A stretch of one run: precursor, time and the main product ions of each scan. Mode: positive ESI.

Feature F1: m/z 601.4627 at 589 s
115.078 101
131.081 123
137.051 89
159.078 100
163.029 94
167.107 92
171.101 108
190.117 126
195.100 121
202.092 96
203.184 96
215.144 107
222.153 100
254.134 142
271.264 94
280.116 105
281.135 94
305.197 91
358.204 98
401.241 92
436.215 126
472.124 91
483.163 103
580.053 114
598.425 110
599.427 137
599.533 96
601.462 999

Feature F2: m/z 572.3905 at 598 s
98.095 62
133.084 59
140.908 64
187.098 74
194.124 64
202.120 161
203.124 61
224.091 73
228.142 64
230.120 132
248.128 276
249.128 63
250.143 60
251.127 64
266.141 89
317.174 98
348.141 67
352.175 63
400.241 126
405.296 69
439.314 60
460.263 265
469.299 60
512.363 115
513.364 136
569.423 63
570.438 104
572.387 999

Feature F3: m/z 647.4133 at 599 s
81.068 146
125.092 137
128.060 139
131.919 144
175.068 175
179.102 146
181.095 146
185.885 148
214.170 133
254.145 144
255.157 139
263.126 460
271.199 161
281.138 254
306.203 146
340.229 161
361.210 234
475.267 188
476.276 144
537.350 133
538.343 192
584.393 195
587.384 261
588.387 170
606.301 157
644.406 139
645.445 312
647.411 999

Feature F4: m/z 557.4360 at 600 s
149.056 126
161.136 122
162.058 107
177.110 111
181.044 115
188.103 132
191.117 124
195.067 211
205.087 141
208.133 111
219.097 124
223.054 119
236.127 168
252.124 147
262.139 141
281.122 117
304.999 134
350.909 113
359.687 128
386.227 143
387.238 168
389.306 117
451.780 128
491.338 119
498.357 319
515.402 122
555.423 124
557.438 999

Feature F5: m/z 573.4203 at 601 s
139.076 82
177.090 165
178.093 166
195.062 86
220.097 103
221.041 100
224.128 81
231.130 83
247.107 375
248.087 110
248.129 102
249.129 131
266.138 149
288.123 165
296.197 82
331.236 224
337.228 112
349.170 198
359.232 86
378.251 108
400.246 135
460.269 116
461.298 349
462.401 83
465.243 88
512.374 112
571.418 125
573.422 999

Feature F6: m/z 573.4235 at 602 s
113.057 73
125.030 79
135.075 77
153.901 83
166.102 71
169.056 76
184.890 73
193.113 84
195.067 151
209.130 78
237.116 75
247.106 184
248.091 71
248.128 103
265.104 91
267.156 71
295.189 105
297.132 82
305.190 69
331.237 232
332.241 102
359.232 91
400.246 92
461.299 348
462.296 121
463.304 71
465.248 79
573.423 999

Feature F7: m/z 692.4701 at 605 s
159.101 94
175.134 118
184.071 85
190.900 87
200.116 89
267.119 87
299.037 87
322.208 160
369.285 87
386.761 89
399.245 85
451.284 88
498.339 268
545.403 95
551.320 118
552.702 102
610.466 130
620.906 124
632.445 298
633.429 169
633.465 144
634.450 111
688.590 91
689.514 652
689.591 206
690.438 108
690.518 376
692.466 999

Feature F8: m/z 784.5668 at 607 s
108.085 121
115.076 196
117.091 121
124.088 526
133.089 120
157.134 113
175.134 191
177.142 109
184.073 999
185.076 162
186.129 195
215.146 270
233.174 123
244.167 379
251.185 121
267.253 109
270.708 109
291.213 140
345.187 116
431.888 123
449.105 108
483.172 120
607.381 167
662.269 108
663.450 159
664.451 135
730.684 137
782.560 350

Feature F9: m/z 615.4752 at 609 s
93.072 176
133.082 124
149.103 242
184.887 154
191.142 162
209.075 132
245.207 124
252.169 113
270.084 176
271.137 143
280.083 168
290.170 151
294.950 184
313.237 124
319.953 129
371.145 149
373.181 138
375.103 121
413.183 206
442.403 162
449.173 116
455.086 143
460.872 212
482.299 116
495.144 146
506.286 143
557.461 113
615.482 999

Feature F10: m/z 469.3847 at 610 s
95.087 114
97.102 105
107.087 68
165.165 94
184.890 81
199.024 100
206.199 100
212.032 76
232.205 63
263.238 95
267.272 59
325.159 105
367.020 63
381.832 84
390.159 51
399.214 62
407.927 60
422.108 97
423.785 87
425.177 75
427.196 87
429.133 81
435.337 60
458.409 82
466.351 86
467.222 54
467.794 67
469.386 999

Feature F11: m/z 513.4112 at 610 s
54.016 32
147.052 32
167.113 30
180.110 35
193.129 36
206.097 32
222.112 30
247.022 29
249.157 32
255.053 31
274.799 40
290.942 30
301.176 29
305.177 39
309.827 42
314.198 34
327.198 30
333.198 30
343.129 33
347.229 42
363.789 35
369.099 45
443.328 37
479.126 29
509.350 37
510.378 32
511.391 61
513.411 999

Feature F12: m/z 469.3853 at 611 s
103.053 50
109.067 34
133.093 31
150.069 32
177.168 33
184.889 27
189.163 28
190.121 30
194.124 27
214.266 39
215.105 38
225.075 35
238.146 37
239.141 35
251.116 27
273.072 28
284.805 27
291.274 40
292.864 44
310.278 30
333.368 37
340.967 29
357.422 34
388.942 26
403.331 26
466.522 28
467.379 51
469.385 999

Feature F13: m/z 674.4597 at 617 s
153.096 138
157.086 138
178.109 134
183.064 180
193.112 154
221.144 143
235.051 127
248.131 184
253.107 132
285.153 149
288.101 167
294.132 439
295.139 158
295.167 145
309.183 151
312.133 184
322.210 173
335.220 452
361.231 132
365.202 127
391.282 314
392.280 189
392.352 140
421.252 224
562.337 217
644.355 136
671.319 140
674.458 999

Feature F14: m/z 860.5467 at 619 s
85.934 91
109.098 155
184.066 97
204.158 99
213.052 93
274.931 110
280.173 124
293.174 117
319.019 135
330.063 93
331.230 102
357.148 186
376.182 100
390.196 122
405.354 130
412.355 97
457.188 97
462.200 100
471.240 110
478.252 102
514.157 121
631.442 110
724.941 113
800.519 102
800.561 102
801.529 130
858.548 146
860.548 999

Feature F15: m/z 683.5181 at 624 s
115.077 104
130.100 112
157.102 138
251.095 128
263.147 104
280.152 184
288.125 156
301.956 107
306.133 214
306.188 118
308.149 999
309.151 209
310.156 143
312.836 105
325.164 146
337.216 104
364.213 179
374.215 110
495.263 110
512.307 112
519.369 178
553.058 109
574.330 207
607.395 127
627.448 168
628.443 128
654.040 112
663.452 123

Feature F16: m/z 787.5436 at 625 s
86.099 94
98.991 111
108.056 143
115.081 133
117.094 100
124.086 135
179.843 113
184.072 999
184.112 107
272.019 102
285.825 119
295.111 139
395.245 143
451.503 135
452.741 127
493.002 96
595.472 100
645.485 233
673.032 127
683.292 96
687.747 100
705.540 147
706.541 98
727.478 106
727.530 117
728.527 192
785.513 162
787.540 632

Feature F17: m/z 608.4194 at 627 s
95.089 115
101.095 117
117.096 135
163.146 117
181.170 121
195.156 123
199.103 117
205.082 117
225.077 236
226.109 115
282.312 135
283.263 125
284.848 113
332.970 151
351.212 129
385.177 133
423.221 121
426.790 117
433.242 111
435.271 121
488.387 111
493.298 123
518.748 131
543.003 137
568.394 129
605.402 878
606.409 999
608.419 488

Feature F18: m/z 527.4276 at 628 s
105.034 119
135.115 87
143.016 72
147.081 94
177.105 66
190.898 65
192.182 93
199.108 68
205.105 68
256.064 75
265.184 100
270.980 68
289.162 84
291.136 88
301.176 88
345.343 81
357.156 68
359.983 84
371.229 68
372.210 78
438.337 65
441.973 75
443.927 72
507.330 74
507.379 65
514.550 69
525.443 105
527.425 999

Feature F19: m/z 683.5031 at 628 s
87.042 146
117.053 127
133.085 200
157.107 146
203.057 131
206.851 171
223.141 163
228.095 138
234.149 138
244.166 131
262.145 190
290.142 284
306.137 275
307.128 263
308.148 999
313.695 134
326.185 142
336.202 142
410.256 129
447.099 159
514.311 244
519.366 586
520.377 323
574.336 209
601.302 129
663.470 242
680.429 184
683.502 252

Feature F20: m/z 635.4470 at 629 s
115.076 124
169.050 124
184.897 122
226.251 122
229.101 131
235.008 107
263.309 148
291.271 124
309.137 107
343.221 118
345.234 131
349.164 118
433.306 118
441.266 113
442.340 120
454.670 157
459.327 118
474.832 144
482.529 140
503.294 369
521.303 199
523.323 281
524.322 183
570.294 120
628.747 109
632.494 109
633.430 840
635.444 999

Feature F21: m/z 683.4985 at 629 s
87.045 233
99.080 201
115.074 201
117.085 220
157.110 252
161.078 201
175.136 223
228.082 259
242.114 297
290.134 290
306.133 303
308.147 405
309.152 217
340.207 207
347.139 198
364.207 204
401.273 198
417.225 201
429.264 236
435.282 223
501.475 198
519.366 999
520.365 313
551.349 211
574.343 211
628.449 322
649.273 204
683.497 590

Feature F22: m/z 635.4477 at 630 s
137.058 57
196.065 73
198.088 63
207.148 62
225.147 60
230.943 75
269.859 68
289.256 63
303.131 60
408.196 59
495.542 68
504.320 70
505.314 86
506.318 63
521.227 62
521.303 104
521.363 61
522.308 115
523.327 210
524.328 73
524.372 70
537.264 58
585.448 61
632.267 59
632.441 59
633.438 550
633.505 58
635.448 999

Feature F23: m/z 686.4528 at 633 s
87.046 153
99.080 141
117.090 305
133.082 155
145.087 136
175.129 153
186.126 160
207.131 143
229.137 148
247.829 150
303.212 157
336.308 153
357.138 136
371.184 153
391.275 157
403.125 139
413.144 153
461.373 139
515.404 148
519.365 213
519.402 324
520.376 143
626.454 187
683.441 148
683.500 696
683.961 169
684.501 405
686.454 999

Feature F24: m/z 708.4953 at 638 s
165.935 125
193.007 127
207.114 127
258.164 134
273.210 131
304.979 125
336.146 185
371.154 168
371.221 127
383.785 131
417.238 127
448.340 136
473.124 134
484.975 122
501.005 134
502.951 129
524.482 134
544.843 122
554.396 145
567.413 143
575.406 141
624.491 136
646.470 182
663.466 224
664.455 182
705.447 245
705.503 138
706.485 999

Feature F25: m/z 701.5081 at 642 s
119.085 84
120.983 117
157.121 130
197.074 84
215.146 83
226.952 102
274.207 84
298.993 83
301.110 89
305.132 90
307.212 90
356.229 96
363.192 81
421.293 91
445.227 97
450.236 87
459.316 158
460.348 93
477.257 84
488.327 83
535.138 87
589.382 192
624.519 97
631.204 90
698.450 105
699.546 99
699.945 97
701.509 999

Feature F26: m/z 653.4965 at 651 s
80.945 106
138.046 118
142.928 148
184.884 106
194.105 130
199.995 104
207.008 92
246.965 162
248.887 116
257.245 120
259.914 102
305.291 98
317.196 86
331.997 102
346.240 110
360.325 96
371.179 124
387.223 100
423.211 94
437.429 98
445.066 90
520.654 86
528.202 86
597.271 94
649.446 86
650.469 122
651.362 102
653.499 999

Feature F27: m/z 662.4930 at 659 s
134.999 156
182.174 162
190.090 188
194.121 211
224.103 188
227.206 159
230.982 185
246.999 156
260.128 188
261.879 156
299.304 197
344.778 200
345.201 153
398.213 168
399.296 174
447.257 191
447.333 165
465.285 177
475.321 159
523.351 168
525.300 180
550.375 290
551.380 174
600.583 165
659.489 156
660.476 232
660.709 165
662.494 999

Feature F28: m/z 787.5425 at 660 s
117.072 154
120.965 112
122.098 112
124.083 147
125.006 143
145.087 115
184.074 152
196.865 171
200.043 124
231.091 119
252.131 197
294.946 124
308.900 115
319.203 112
339.094 115
342.764 122
378.990 119
392.171 129
398.828 115
444.265 119
551.885 138
553.357 143
699.425 131
705.528 115
706.538 122
785.505 124
786.011 377
787.548 999

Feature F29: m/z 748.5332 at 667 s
151.148 127
157.121 207
158.128 121
180.879 165
184.067 130
193.060 121
228.083 121
228.103 134
228.194 125
229.093 140
231.089 123
239.126 134
322.185 125
327.135 127
340.213 142
346.220 125
508.115 127
532.315 127
554.412 209
558.924 153
636.400 173
637.410 199
654.398 125
666.536 167
688.507 240
689.505 140
746.522 125
748.534 999

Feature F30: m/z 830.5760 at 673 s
81.083 122
87.044 239
119.099 140
123.042 131
146.097 168
175.135 134
203.126 127
207.999 150
216.926 117
229.144 131
261.173 175
289.156 140
290.933 124
295.094 193
310.241 134
334.117 138
334.165 115
378.256 117
382.976 129
403.185 127
426.926 131
499.827 120
561.130 175
573.296 134
646.964 140
663.035 147
828.551 143
830.580 999

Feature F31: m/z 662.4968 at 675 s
87.044 76
152.077 74
161.128 83
162.993 83
199.159 82
255.123 72
311.291 89
317.792 86
327.216 99
336.176 139
355.186 72
374.245 89
384.962 93
385.727 75
399.111 78
406.303 81
428.705 88
428.742 79
471.223 82
478.322 83
496.423 85
534.333 82
549.325 72
550.377 143
572.448 76
587.162 108
640.693 98
662.493 999

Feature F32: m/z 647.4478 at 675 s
103.012 199
133.089 165
148.982 173
167.072 168
180.115 160
186.124 165
190.122 157
211.063 241
219.168 189
226.249 160
229.070 199
242.284 189
267.146 170
279.188 170
286.140 289
304.155 304
314.995 170
350.159 265
357.148 163
360.246 220
363.184 391
490.358 168
518.345 165
535.230 178
535.325 273
587.425 176
588.429 202
647.444 999

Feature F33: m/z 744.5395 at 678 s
81.056 138
186.122 136
204.138 156
218.924 127
233.176 125
258.165 120
258.210 140
286.041 145
308.171 113
309.149 152
311.302 116
335.230 145
371.226 150
394.238 150
458.010 152
469.215 120
476.308 118
501.300 118
531.318 143
539.346 120
571.233 138
630.409 134
631.819 125
632.413 193
695.600 113
731.009 116
742.518 179
744.546 999

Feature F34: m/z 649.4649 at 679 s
69.899 54
146.908 52
158.971 50
184.887 79
194.973 52
213.078 142
214.076 72
229.065 48
245.134 59
255.161 72
311.155 49
313.033 56
322.172 65
334.739 62
341.975 47
401.912 49
423.206 65
475.294 48
477.334 63
535.322 99
536.326 62
537.343 248
589.441 103
590.456 59
632.423 46
645.985 60
647.449 433
649.464 999

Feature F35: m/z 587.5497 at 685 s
115.075 210
130.833 264
177.018 161
193.013 118
205.082 200
206.900 141
216.919 136
253.184 172
255.244 141
274.941 141
275.149 177
313.202 120
340.169 151
353.256 125
385.181 136
386.207 125
399.234 141
414.976 120
467.142 120
476.303 177
503.273 133
513.703 172
515.338 174
518.952 136
542.475 120
584.305 125
585.569 131
587.551 999

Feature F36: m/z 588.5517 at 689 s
87.044 416
90.978 438
99.961 438
206.889 438
212.847 372
216.924 751
218.922 408
223.169 416
226.954 496
232.103 365
239.099 540
253.143 460
301.170 423
301.902 416
339.894 510
359.181 562
376.172 365
376.762 613
381.251 423
447.260 408
473.047 379
474.012 416
513.020 372
531.014 423
542.995 408
569.434 423
585.530 401
588.546 999

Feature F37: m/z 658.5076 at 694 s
97.098 155
126.972 142
162.999 155
179.069 145
197.075 148
225.083 187
226.088 177
234.154 155
260.172 177
277.175 158
279.194 142
298.200 148
299.155 169
314.957 142
322.995 145
329.158 177
357.913 137
415.098 153
437.213 245
438.842 166
505.148 153
544.372 359
544.450 166
546.383 192
650.589 187
656.484 743
656.627 142
658.511 999

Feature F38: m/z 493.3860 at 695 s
90.974 162
119.081 110
121.068 129
149.135 84
150.100 82
184.890 97
208.894 98
223.132 200
265.135 79
269.133 313
272.806 126
319.776 80
323.248 82
336.799 93
345.147 82
381.260 691
381.801 95
382.272 206
415.790 90
435.357 93
438.249 97
447.222 110
447.322 85
453.362 84
457.324 92
458.409 85
491.253 85
493.380 999

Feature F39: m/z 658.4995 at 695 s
197.228 53
207.062 54
227.030 62
240.230 52
258.145 59
259.213 60
276.116 64
296.917 52
344.080 52
373.280 52
388.249 78
432.232 89
434.251 55
487.328 52
525.424 59
544.355 177
545.365 89
546.374 149
547.387 85
549.333 90
550.331 54
563.070 55
604.606 52
631.967 57
644.426 61
656.488 587
656.580 75
658.500 999

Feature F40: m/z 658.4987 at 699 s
80.948 24
122.987 19
123.137 20
137.060 25
147.102 19
189.069 23
207.060 19
214.082 25
218.106 19
225.076 41
265.120 23
301.147 19
321.060 20
335.210 19
434.252 48
435.252 20
488.969 21
545.358 24
546.374 103
547.377 33
548.377 25
550.335 21
554.259 19
613.352 21
642.413 20
656.483 111
656.537 34
658.501 999

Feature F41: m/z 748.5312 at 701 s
165.002 120
209.107 120
222.118 116
234.080 116
261.165 114
283.956 149
287.248 127
323.047 118
370.042 116
383.251 129
446.804 138
478.282 142
497.859 116
508.332 114
521.304 190
555.412 133
615.357 127
616.615 118
619.348 120
648.398 133
655.698 125
666.536 127
676.537 177
688.506 275
744.553 118
745.530 122
746.521 164
748.538 999

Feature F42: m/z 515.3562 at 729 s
98.070 128
107.964 144
135.004 162
152.095 131
176.071 182
206.883 116
220.997 121
234.994 113
256.258 154
257.264 126
275.090 216
277.148 123
281.100 180
283.258 187
294.927 136
301.125 136
386.270 126
389.226 177
397.802 144
398.929 144
411.280 151
417.653 195
448.257 126
471.327 126
474.275 139
479.254 126
513.421 339
515.360 999

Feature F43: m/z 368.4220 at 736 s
96.089 74
104.130 59
109.099 57
133.089 83
138.901 43
147.087 32
147.116 38
148.940 51
160.034 48
167.101 46
183.184 100
184.888 61
184.977 35
185.193 74
199.957 53
217.070 70
240.111 44
256.112 42
268.305 24
324.150 56
324.324 290
325.325 154
326.333 50
366.401 23
366.667 28
368.421 999

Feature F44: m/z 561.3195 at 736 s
120.004 155
123.112 144
124.091 181
158.962 150
176.057 167
200.970 196
206.883 147
226.050 147
285.127 147
310.952 150
311.117 176
320.132 147
327.034 170
329.163 253
335.966 193
387.032 144
425.059 144
448.046 173
459.257 150
471.401 179
504.995 144
542.382 141
558.361 147
559.375 999
559.447 167
559.461 164
559.515 573
561.315 631

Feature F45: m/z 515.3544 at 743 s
88.076 160
120.985 143
134.017 131
158.964 153
171.060 126
175.035 176
176.073 157
179.100 145
186.893 134
218.933 169
221.000 136
236.105 157
256.236 129
256.268 258
275.123 131
283.272 191
283.300 131
290.973 169
337.801 134
344.232 143
373.228 150
379.018 155
431.439 148
469.301 126
471.383 191
471.806 162
478.305 155
515.354 999

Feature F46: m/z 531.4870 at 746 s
131.047 175
133.064 114
135.002 126
144.074 112
148.975 142
158.966 189
161.017 112
162.905 114
184.890 137
190.925 147
200.955 182
208.894 149
209.147 114
210.117 128
217.042 142
217.078 140
325.170 133
340.968 119
343.141 119
411.242 121
424.800 133
447.191 126
483.505 144
487.289 163
487.381 121
487.824 119
529.434 123
531.489 999

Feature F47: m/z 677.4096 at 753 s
80.945 79
134.019 102
135.013 85
142.943 82
162.994 78
176.136 79
184.110 93
185.206 97
195.023 79
226.953 78
240.009 79
275.099 81
289.173 82
305.240 84
319.066 85
324.914 109
339.162 90
346.012 91
399.938 82
419.268 81
422.241 85
474.851 79
476.759 105
610.143 85
662.457 93
675.469 187
675.518 110
677.415 999

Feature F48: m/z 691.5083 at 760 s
148.984 133
161.023 127
184.894 153
204.128 155
232.898 214
236.984 140
251.134 150
287.163 206
289.150 150
311.294 166
327.815 135
353.049 283
369.078 133
385.253 161
387.202 153
400.751 148
415.354 133
416.230 153
434.299 166
456.175 163
513.993 135
571.514 140
576.371 140
577.359 133
579.387 237
659.488 135
689.501 362
691.508 999

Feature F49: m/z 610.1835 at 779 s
149.045 200
167.055 171
221.084 163
222.084 130
223.080 200
225.045 135
239.095 539
240.096 211
241.091 110
266.997 308
267.996 142
281.053 259
282.048 149
282.319 211
285.008 558
286.009 262
299.062 713
300.064 218
301.055 117
344.975 124
355.071 999
356.070 508
357.070 138
358.069 122
373.085 107
400.988 130
418.993 346
588.401 134

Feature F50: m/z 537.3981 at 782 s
98.072 53
107.966 39
136.081 39
148.983 40
158.967 39
174.022 37
235.135 45
238.952 38
244.021 51
274.277 40
281.068 40
282.279 77
285.299 40
287.156 42
307.214 47
311.293 55
326.823 38
343.124 37
362.316 38
369.212 65
371.125 47
371.262 40
399.292 37
426.795 39
515.848 39
521.534 40
535.335 49
537.396 999

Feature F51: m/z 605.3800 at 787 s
90.093 88
101.059 66
115.021 84
139.120 74
177.110 78
200.119 87
213.116 75
219.194 74
242.296 87
243.281 89
282.309 95
283.256 73
288.179 85
338.165 71
366.240 84
367.351 66
372.187 74
387.184 80
460.317 81
466.187 67
482.958 77
537.394 999
538.392 321
538.499 73
539.397 80
540.408 89
603.410 201
603.479 102

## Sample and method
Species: Mus musculus
Acquired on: maXis
Preparation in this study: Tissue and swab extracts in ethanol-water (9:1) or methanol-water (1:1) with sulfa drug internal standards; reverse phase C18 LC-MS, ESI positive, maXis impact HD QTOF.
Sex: female
Health: healthy
Method: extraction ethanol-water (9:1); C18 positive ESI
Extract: ethanol-water (9:1)
Genotype: specific pathogen free
Project: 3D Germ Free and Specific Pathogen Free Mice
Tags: mouse
Repository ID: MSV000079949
